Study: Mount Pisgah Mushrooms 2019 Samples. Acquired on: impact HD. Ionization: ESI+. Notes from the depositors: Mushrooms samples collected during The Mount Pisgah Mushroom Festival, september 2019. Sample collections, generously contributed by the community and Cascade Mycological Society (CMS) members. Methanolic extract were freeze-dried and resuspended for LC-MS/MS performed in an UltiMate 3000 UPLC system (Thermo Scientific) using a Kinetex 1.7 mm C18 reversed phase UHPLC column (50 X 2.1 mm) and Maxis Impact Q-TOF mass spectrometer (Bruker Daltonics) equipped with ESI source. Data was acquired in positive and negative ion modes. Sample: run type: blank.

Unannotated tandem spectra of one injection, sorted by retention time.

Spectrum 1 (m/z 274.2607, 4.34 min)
274.260[999] 256.244[208] 254.235[156]
203.010[56] 106.059[55] 100.081[54]
88.049[50]

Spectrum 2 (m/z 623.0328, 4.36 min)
623.032[999] 558.015[232] 541.006[78]
540.004[839] 477.985[274] 475.991[171]
455.981[183] 415.967[92] 413.970[113]
395.963[45] 393.963[198] 373.957[40]
351.952[60] 333.940[49] 331.943[79]
291.928[37] 290.914[37] 289.930[62]

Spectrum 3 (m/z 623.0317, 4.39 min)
623.031[999] 559.014[39] 558.014[260]
541.009[119] 540.004[909] 478.984[40]
477.985[296] 475.990[181] 457.979[45]
455.981[208] 415.964[117] 413.971[132]
393.964[172] 351.950[68] 331.944[85]
289.931[49] 125.967[41]

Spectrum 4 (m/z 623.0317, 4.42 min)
623.032[999] 559.019[53] 558.015[272]
541.008[78] 540.003[934] 478.978[45]
477.984[317] 475.989[177] 457.980[71]
455.984[176] 415.967[95] 413.970[119]
395.957[44] 393.963[171] 373.959[44]
353.944[45] 351.948[74] 331.943[118]
291.929[40] 290.916[49] 289.931[56]
269.924[39]

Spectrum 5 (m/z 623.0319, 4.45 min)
623.031[999] 558.013[262] 541.007[72]
540.004[830] 478.980[39] 477.985[280]
475.989[150] 457.978[43] 455.984[152]
415.968[114] 413.970[122] 393.964[179]
373.956[43] 351.949[55] 333.940[35]
331.945[96] 309.941[38] 290.917[40]
289.929[54] 269.923[41]

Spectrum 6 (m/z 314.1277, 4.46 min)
269.086[110] 268.083[999] 212.090[109]
184.091[45]

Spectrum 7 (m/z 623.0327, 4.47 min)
623.032[999] 559.020[40] 558.014[303]
541.007[117] 540.004[877] 478.991[39]
477.986[379] 475.989[185] 457.978[42]
455.984[172] 415.965[128] 413.971[120]
395.957[41] 393.964[201] 353.950[50]
351.951[83] 331.945[108] 291.927[44]
289.932[59] 287.937[40] 269.923[50]

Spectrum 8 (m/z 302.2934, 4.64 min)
302.293[999] 285.286[32] 284.281[175]
259.265[22] 184.956[30] 106.059[49]
102.065[21] 88.046[67]

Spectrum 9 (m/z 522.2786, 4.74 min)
350.257[120] 338.266[281] 337.265[999]
264.224[43] 263.225[123] 245.206[56]
184.056[98] 172.999[120] 154.988[118]
98.956[97] 95.058[45] 88.009[116]
81.038[49]

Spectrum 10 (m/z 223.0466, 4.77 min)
209.996[146] 208.994[846] 208.015[210]
207.014[999] 198.971[48] 196.956[52]
192.980[76] 191.985[89] 190.982[881]
175.958[50] 169.013[85] 151.002[48]
73.016[81]

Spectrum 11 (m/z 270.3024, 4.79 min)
270.302[999] 200.984[37] 187.209[31]
186.201[363] 184.191[31] 102.099[31]

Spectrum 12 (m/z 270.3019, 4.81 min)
270.300[999] 226.236[49] 211.129[40]
187.204[47] 186.202[361] 100.962[41]

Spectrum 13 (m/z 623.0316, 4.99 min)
623.032[999] 559.017[48] 558.015[285]
541.005[87] 540.004[857] 477.985[331]
475.989[171] 457.977[63] 455.984[189]
415.966[123] 413.969[140] 393.964[194]
373.957[40] 353.947[49] 351.951[69]
333.938[67] 331.943[85] 329.950[46]
290.916[46] 289.933[66] 269.923[46]
125.966[43]

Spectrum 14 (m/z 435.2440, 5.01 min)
417.226[44] 339.273[51] 338.267[158]
337.262[999] 264.223[41] 263.222[141]
172.999[88] 154.989[191] 149.109[96]
135.093[91] 133.075[49] 123.091[81]
121.073[56] 98.956[172] 97.072[47]
95.057[121] 93.043[53] 81.039[56]

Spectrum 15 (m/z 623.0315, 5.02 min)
623.032[999] 558.013[340] 541.003[84]
540.004[956] 478.985[45] 477.985[362]
475.989[228] 457.977[43] 455.983[228]
415.966[123] 413.971[153] 395.960[43]
393.961[185] 353.949[47] 352.933[40]
351.952[109] 333.944[40] 331.942[96]
290.915[57] 289.928[65] 125.966[41]

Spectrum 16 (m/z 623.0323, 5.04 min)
623.031[999] 558.016[287] 541.004[83]
540.004[928] 477.986[321] 475.989[193]
457.980[83] 455.981[170] 415.965[126]
413.969[121] 393.963[157] 351.951[88]
331.943[98] 289.931[52]

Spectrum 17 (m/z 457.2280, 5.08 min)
457.227[999] 440.222[58] 439.217[101]
378.267[41] 377.258[130] 359.246[70]
339.268[31] 338.266[179] 337.264[648]
264.226[37] 263.226[27] 194.985[272]
176.973[69] 175.127[32] 120.942[110]
119.059[26] 109.074[55] 95.056[56]
91.026[40]

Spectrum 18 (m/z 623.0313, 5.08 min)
623.032[999] 558.014[278] 541.004[76]
540.004[934] 478.988[58] 477.986[288]
475.990[130] 457.978[72] 455.983[171]
415.966[86] 413.971[125] 395.960[44]
393.961[151] 351.950[76] 331.944[67]
291.926[47] 289.932[47] 269.923[43]

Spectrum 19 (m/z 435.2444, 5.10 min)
339.268[76] 338.265[377] 337.265[999]
264.227[49] 263.224[375] 245.211[200]
175.129[62] 172.999[104] 165.141[53]
161.110[58] 154.987[608] 149.108[71]
147.095[150] 145.078[50] 135.092[57]
133.077[99] 123.089[76] 121.075[116]
119.057[52] 109.074[258] 109.037[47]
105.043[47] 98.956[492] 97.072[86]
95.058[358] 93.042[53] 82.044[48]
81.039[176]

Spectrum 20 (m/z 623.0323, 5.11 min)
623.032[999] 558.018[220] 541.005[92]
540.004[836] 477.985[365] 475.990[198]
457.978[48] 455.983[131] 415.965[97]
413.971[96] 393.963[179] 351.950[85]
331.944[100] 289.931[49]

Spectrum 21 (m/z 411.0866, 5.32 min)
411.085[999] 337.189[32] 302.046[52]
301.053[34] 241.068[39] 227.029[101]
226.023[42] 225.044[51] 224.045[35]
209.012[41]

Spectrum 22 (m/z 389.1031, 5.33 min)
301.047[42] 300.050[74] 299.050[334]
283.022[78] 281.039[119] 266.986[50]
227.024[94] 226.028[219] 225.026[999]
224.049[91] 223.047[431] 208.014[50]
207.014[323] 167.034[70] 149.022[119]

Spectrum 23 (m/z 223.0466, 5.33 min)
209.992[101] 208.994[999] 208.016[69]
207.013[632] 190.982[798] 81.041[97]

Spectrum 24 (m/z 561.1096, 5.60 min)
561.108[999] 559.515[357] 357.060[63]
175.016[45]

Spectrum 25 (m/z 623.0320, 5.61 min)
623.031[999] 559.020[49] 558.014[326]
541.004[117] 540.003[887] 478.986[45]
477.986[396] 475.990[196] 457.976[46]
455.983[184] 415.965[111] 413.971[110]
393.964[251] 373.955[59] 353.945[52]
351.950[85] 331.942[78] 309.943[41]
291.924[59] 289.932[68] 287.934[45]
269.925[42]

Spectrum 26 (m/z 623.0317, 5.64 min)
623.031[999] 558.013[303] 541.006[115]
540.004[854] 478.985[49] 477.985[336]
475.989[199] 457.979[51] 455.982[144]
415.966[100] 413.969[129] 393.961[151]
353.944[43] 351.950[76] 331.944[101]
290.914[41] 289.931[44]

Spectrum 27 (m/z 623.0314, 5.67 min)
623.030[999] 558.014[266] 541.002[102]
540.004[872] 478.979[46] 477.986[318]
475.987[177] 457.981[62] 455.982[182]
415.965[118] 413.970[103] 395.959[40]
393.964[166] 373.957[39] 352.936[39]
351.951[75] 331.943[131] 291.926[38]
290.917[44] 289.932[62] 269.923[49]

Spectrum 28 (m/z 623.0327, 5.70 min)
623.032[999] 558.015[251] 541.005[106]
540.004[935] 495.997[40] 478.982[41]
477.984[380] 475.991[195] 457.977[44]
455.984[135] 415.964[105] 413.969[87]
395.958[45] 393.963[223] 351.951[78]
331.943[98] 291.927[42] 290.915[51]
289.935[65] 287.934[48] 274.919[40]

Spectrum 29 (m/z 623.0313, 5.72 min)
623.031[999] 559.019[39] 558.014[273]
541.004[114] 540.004[901] 478.984[43]
477.985[391] 475.988[197] 457.978[40]
455.985[160] 415.965[135] 413.971[142]
395.958[39] 393.962[218] 373.954[41]
353.947[47] 351.950[71] 331.944[106]
329.950[42] 289.929[63] 287.933[46]
125.967[57]

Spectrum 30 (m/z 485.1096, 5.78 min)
485.108[999] 301.049[49] 300.045[27]
236.988[24] 225.024[26] 223.050[31]
184.956[26] 133.061[24] 80.918[30]

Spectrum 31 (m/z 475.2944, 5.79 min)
475.299[64] 419.225[110] 364.167[152]
363.162[999] 355.060[98] 308.099[165]
307.098[921] 299.046[168] 281.033[126]
253.034[59] 252.035[174] 251.031[625]
225.027[170] 223.046[78] 207.016[72]
147.089[52]

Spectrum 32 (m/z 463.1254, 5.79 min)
355.058[76] 301.044[73] 300.048[283]
299.049[999] 297.071[77] 284.997[127]
283.025[80] 282.038[100] 281.038[396]
266.984[78] 227.025[106] 226.027[201]
225.026[733] 224.049[116] 223.047[634]
207.014[272] 167.034[72] 149.021[69]

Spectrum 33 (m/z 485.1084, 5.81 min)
485.108[999] 357.060[15] 303.049[6]
302.049[13] 301.048[52] 300.046[16]
299.049[26] 286.994[11] 284.037[9]
283.037[28] 282.039[13] 281.042[6]
228.023[5] 227.024[27] 226.033[17]
225.041[44] 224.049[19] 223.047[19]
209.011[12] 208.011[6] 207.014[6]
133.995[5]

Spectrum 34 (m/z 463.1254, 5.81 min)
355.060[111] 301.048[145] 300.050[314]
299.050[999] 297.071[59] 286.000[40]
284.997[145] 283.032[90] 282.040[152]
281.039[455] 266.986[90] 227.023[108]
226.027[182] 225.027[920] 224.048[151]
223.047[653] 208.014[65] 207.014[280]
167.033[74] 149.022[83] 73.016[40]

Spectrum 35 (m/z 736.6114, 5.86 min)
736.609[999] 599.499[95] 575.509[54]
498.376[209] 480.361[65] 475.374[144]
474.376[417] 461.191[58] 437.181[66]
236.135[121] 184.053[99] 175.035[55]

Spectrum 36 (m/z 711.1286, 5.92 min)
711.133[999] 674.610[80] 599.506[71]
329.284[35] 263.222[40] 184.055[34]

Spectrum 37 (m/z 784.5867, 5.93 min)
784.586[102] 750.585[48] 699.553[42]
697.537[56] 668.515[67] 603.536[82]
474.369[42] 207.982[107] 184.054[999]

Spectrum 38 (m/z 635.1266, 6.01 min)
635.130[999] 633.453[399] 633.140[73]
521.381[38] 421.182[33] 357.053[43]
317.159[32] 288.152[36] 224.056[32]

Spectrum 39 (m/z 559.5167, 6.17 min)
559.514[999] 497.411[26] 409.430[24]
296.885[25] 184.865[24] 176.041[50]

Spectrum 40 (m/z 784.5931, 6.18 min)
784.592[100] 782.572[55] 603.536[49]
599.501[47] 207.978[71] 185.058[52]
184.053[999]

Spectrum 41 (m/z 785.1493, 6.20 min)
785.148[169] 782.584[71] 604.536[57]
603.532[166] 600.505[73] 599.500[106]
207.978[58] 185.057[49] 184.054[999]
124.972[55] 120.942[42]

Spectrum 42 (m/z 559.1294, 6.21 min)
559.129[999] 374.094[8] 373.090[8]
358.057[13] 357.060[54] 356.061[16]
355.061[12] 301.046[24] 300.049[14]
299.049[25] 286.995[17] 285.995[11]
284.995[16] 283.034[7] 281.039[9]
267.988[6] 266.988[5] 227.026[17]
226.031[11] 225.038[23] 224.047[17]
223.047[23] 184.960[6] 73.016[9]

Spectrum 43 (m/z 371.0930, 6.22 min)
355.060[125] 300.048[95] 299.051[347]
286.995[158] 285.996[209] 284.998[999]
283.018[120] 282.040[54] 281.037[232]
269.963[71] 268.968[233] 267.986[64]
266.986[508] 265.007[60] 225.027[41]
167.035[85] 149.020[100] 91.028[40]
73.016[210]

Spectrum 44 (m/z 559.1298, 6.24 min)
559.129[999] 557.509[13] 387.263[12]
358.060[46] 357.062[59] 356.063[34]
355.060[30] 302.045[16] 301.199[43]
301.049[94] 300.052[19] 299.054[29]
286.997[30] 285.997[24] 284.998[32]
283.041[27] 282.039[17] 270.965[15]
268.991[17] 267.986[20] 227.021[36]
226.024[21] 225.025[56] 224.049[21]
223.047[46] 184.958[13] 123.014[12]
73.014[12]

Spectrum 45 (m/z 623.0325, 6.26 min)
623.032[999] 558.013[294] 541.007[84]
540.004[742] 477.986[287] 475.988[148]
457.979[42] 455.982[132] 415.966[105]
413.970[94] 395.961[42] 393.965[110]
353.946[39] 351.947[65] 331.941[96]
125.965[40]

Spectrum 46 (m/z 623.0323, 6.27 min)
623.031[999] 558.016[313] 541.004[83]
540.003[905] 477.986[299] 475.990[209]
457.982[53] 455.982[124] 415.964[141]
413.970[97] 395.959[57] 393.964[245]
373.954[52] 353.950[41] 351.953[112]
331.944[94] 289.930[73]

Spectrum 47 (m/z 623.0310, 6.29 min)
623.032[999] 558.013[274] 541.006[124]
540.004[988] 478.980[60] 477.985[341]
475.990[177] 457.981[56] 455.981[196]
415.967[115] 413.971[108] 393.963[202]
373.954[48] 353.948[65] 351.951[61]
331.945[107] 291.927[49] 290.915[49]
289.932[69] 287.935[42] 269.920[42]

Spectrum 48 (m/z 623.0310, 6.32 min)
623.031[999] 559.016[43] 558.016[265]
541.002[73] 540.004[816] 478.984[49]
477.984[443] 475.987[191] 457.977[52]
455.983[147] 415.967[116] 413.970[159]
393.962[201] 351.952[91] 333.937[45]
331.944[72] 290.914[44] 289.930[69]

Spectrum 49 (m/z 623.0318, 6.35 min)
623.031[999] 559.020[34] 558.015[250]
541.006[60] 540.004[845] 477.987[315]
475.992[145] 457.977[67] 455.983[162]
415.966[96] 413.970[113] 395.957[41]
393.963[186] 353.954[35] 351.951[66]
333.939[35] 331.944[57] 311.938[37]
290.913[42] 289.928[40] 125.966[37]

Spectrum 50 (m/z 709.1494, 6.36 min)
709.150[999] 707.518[22] 707.385[21]
707.166[25] 706.461[20] 674.613[35]
663.454[19] 607.392[27] 599.516[40]
551.316[27] 495.270[25] 381.288[34]
357.068[30] 329.281[23] 259.154[23]
80.917[19]

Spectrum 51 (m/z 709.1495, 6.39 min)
709.151[999] 707.539[20] 707.168[29]
705.555[26] 691.152[24] 675.606[29]
674.607[30] 663.462[32] 607.411[20]
496.267[31] 495.267[43] 432.083[20]
409.210[20] 381.293[19] 357.057[20]
349.159[20] 299.058[26] 267.150[18]
176.044[29] 123.014[27]
